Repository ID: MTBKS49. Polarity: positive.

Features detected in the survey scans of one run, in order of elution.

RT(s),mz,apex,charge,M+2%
404,137.965,7.7e1,-,-
405,141.957,6.2e1,-,-
405,297.084,3.6e1,-,-
406,142.989,4.6e1,-,-
406,177.057,4.1e1,-,-
409,149.934,7.9e1,-,-
410,634.265,3.6e1,-,-
411,142.994,4.5e1,-,-
412,119.960,4.5e1,-,-
415,579.159,5.2e1,1,-
416,177.055,5.7e1,-,-
417,100.962,4.1e1,-,-
418,142.990,4.5e1,-,-
418,137.965,7.0e1,-,-
419,147.934,9.5e1,-,-
419,149.025,4.6e1,-,-
419,156.990,3.6e1,-,-
421,141.960,6.9e1,-,-
422,186.979,9.2e1,-,-
423,579.164,7.0e1,-,-
423,186.984,6.3e1,-,-
423,339.219,4.4e1,-,-
423,579.154,6.2e1,-,-
423,882.403,4.3e1,1,-
425,100.959,3.5e1,-,-
426,140.993,9.6e1,-,-
426,164.045,5.0e1,-,-
427,186.982,7.0e1,-,-
427,178.992,5.7e1,-,-
428,142.990,4.9e1,-,-
428,158.961,8.2e1,-,-
428,114.959,5.0e1,-,-
429,186.978,9.5e1,-,-
430,187.927,4.0e1,-,-
430,108.963,3.4e1,-,-
430,140.991,9.8e1,-,-
430,600.301,9.2e1,1,-
431,112.017,1.2e2,-,-
431,149.932,7.3e1,-,-
431,111.519,4.3e1,-,-
433,182.961,6.5e1,-,-
433,297.083,3.7e1,-,-
434,140.997,8.5e1,-,-
436,142.993,4.0e1,-,-
438,154.968,7.1e1,-,-
439,226.179,6.5e1,-,-
439,322.994,9.3e1,-,-
439,100.958,3.5e1,-,-
439,231.050,3.4e1,-,-
440,262.972,3.6e1,-,-
440,322.987,1.0e2,1,44
441,435.116,1.2e2,-,-
441,437.114,5.4e1,1,-
441,140.991,9.1e1,-,-
443,149.933,8.3e1,-,-
443,149.024,4.1e1,-,-
444,140.999,6.9e1,-,-
444,112.016,1.2e2,-,-
445,158.966,7.5e1,-,-
446,186.980,9.4e1,-,-
446,182.963,6.1e1,-,-
449,221.175,1.2e2,1,-
451,284.960,5.5e1,-,-
451,432.003,3.8e1,-,-
451,374.134,3.5e1,2,-
452,220.082,1.1e2,-,-
452,186.979,7.6e1,-,-
452,390.979,5.1e1,-,-
453,182.961,5.8e1,-,-
453,141.987,3.8e1,-,-
454,149.026,4.3e1,1,-
454,142.993,3.6e1,-,-
455,116.965,3.7e1,-,-
456,846.345,5.3e1,-,-
456,140.954,9.5e1,-,-
456,227.126,7.0e1,-,-
456,297.083,3.5e1,-,-
461,137.965,7.5e1,-,-
461,313.202,5.1e1,-,-
461,291.215,4.4e1,-,-
461,142.992,4.3e1,-,-
462,313.197,4.0e1,-,-
464,177.056,5.2e1,-,-
467,177.053,4.9e1,-,-
468,408.991,7.0e1,-,-
468,114.961,3.7e1,-,-
468,521.124,3.5e1,-,-
469,186.981,6.6e1,-,-
470,142.989,4.8e1,-,-
473,186.977,8.1e1,-,-
474,177.054,4.3e1,-,-
475,140.995,9.7e1,-,-
476,140.953,8.8e1,-,-
477,182.963,7.3e1,-,-
479,186.980,8.9e1,-,-
479,291.197,4.9e1,-,-
479,111.521,4.3e1,-,-
480,142.992,4.2e1,-,-
480,335.057,8.4e1,-,-
480,410.989,7.0e1,-,-
481,335.062,6.9e1,-,-
482,482.223,6.3e1,1,-
482,100.961,4.2e1,-,-
482,447.188,3.6e1,-,-
483,140.955,8.8e1,-,-
485,114.958,4.0e1,-,-
486,158.963,7.7e1,-,-
489,147.935,9.6e1,-,-
489,141.958,5.0e1,-,-
489,149.025,4.8e1,-,-
489,349.237,5.0e1,-,-
489,141.984,4.0e1,-,-
490,101.010,9.4e1,-,-
490,177.055,5.6e1,-,-
490,140.952,7.4e1,-,-
493,228.199,5.1e1,-,-
493,443.271,3.5e1,1,-
495,465.685,4.4e1,-,-
495,349.241,3.9e1,-,-
495,228.195,3.9e1,-,-
496,141.956,5.2e1,-,-
498,235.100,7.5e1,-,-
498,181.122,4.2e1,-,-
499,140.995,8.6e1,-,-
499,158.156,3.8e1,-,-
501,140.953,9.2e1,-,-
502,281.173,7.3e1,-,-
503,142.990,4.0e1,-,-
505,149.025,5.0e1,-,-
507,141.958,4.5e1,-,-
507,297.084,3.7e1,-,-
509,142.989,3.8e1,-,-
511,243.886,3.6e1,-,-
511,100.962,3.8e1,-,-
512,133.976,6.2e1,-,-
516,186.982,6.8e1,-,-
516,142.992,4.3e1,-,-
517,243.882,3.4e1,-,-
518,138.980,1.4e2,-,-
518,221.173,5.9e1,-,-
518,133.932,3.6e1,-,-
518,297.084,3.4e1,-,-
518,236.165,4.2e1,-,-
520,140.996,7.2e1,-,-
520,221.177,6.4e1,-,-
521,182.962,6.6e1,-,-
522,149.023,4.9e1,-,-
522,125.966,6.2e1,-,-
528,288.289,7.9e1,-,-
528,177.056,5.8e1,-,-
528,187.928,3.7e1,-,-
529,139.990,6.7e1,-,-
529,100.959,3.8e1,-,-
531,114.959,4.3e1,-,-
532,243.885,4.4e1,-,-
532,142.994,3.5e1,-,-
533,139.987,6.3e1,-,-
533,137.965,7.4e1,-,-
533,178.990,5.3e1,-,-
534,137.965,6.3e1,-,-
534,141.984,3.9e1,-,-
535,186.978,7.9e1,-,-
536,133.932,3.4e1,-,-
536,101.072,4.2e1,-,-
540,114.961,4.1e1,-,-
540,187.923,3.4e1,-,-
541,289.293,4.0e1,-,-
542,149.024,1.1e2,-,-
542,113.965,5.1e1,-,-
542,113.967,4.3e1,-,-
546,145.955,8.4e1,-,-
546,139.989,7.2e1,-,-
547,177.055,1.3e2,-,-
547,481.669,4.0e1,-,-
548,277.179,3.5e1,-,-
549,141.961,4.4e1,-,-
549,114.959,3.6e1,-,-
552,140.997,8.0e1,-,-
553,158.964,6.0e1,-,-
555,139.987,6.6e1,-,-
556,184.986,1.4e2,-,-
556,141.957,4.1e1,-,-
557,139.989,7.3e1,-,-
557,186.981,7.0e1,-,-
557,100.960,3.8e1,-,-
559,114.959,3.6e1,-,-
563,140.996,7.5e1,-,-
563,186.981,6.5e1,-,-
567,178.991,5.4e1,1,-
567,142.989,3.9e1,-,-
568,140.953,1.0e2,-,-
569,140.995,1.1e2,-,-
569,316.284,5.9e1,-,-
570,178.994,4.8e1,-,-
570,125.966,5.5e1,-,-
571,142.986,3.7e1,-,-
573,288.287,5.0e1,1,-
573,243.881,5.1e1,-,-
574,100.958,4.0e1,-,-
575,178.991,4.5e1,-,-
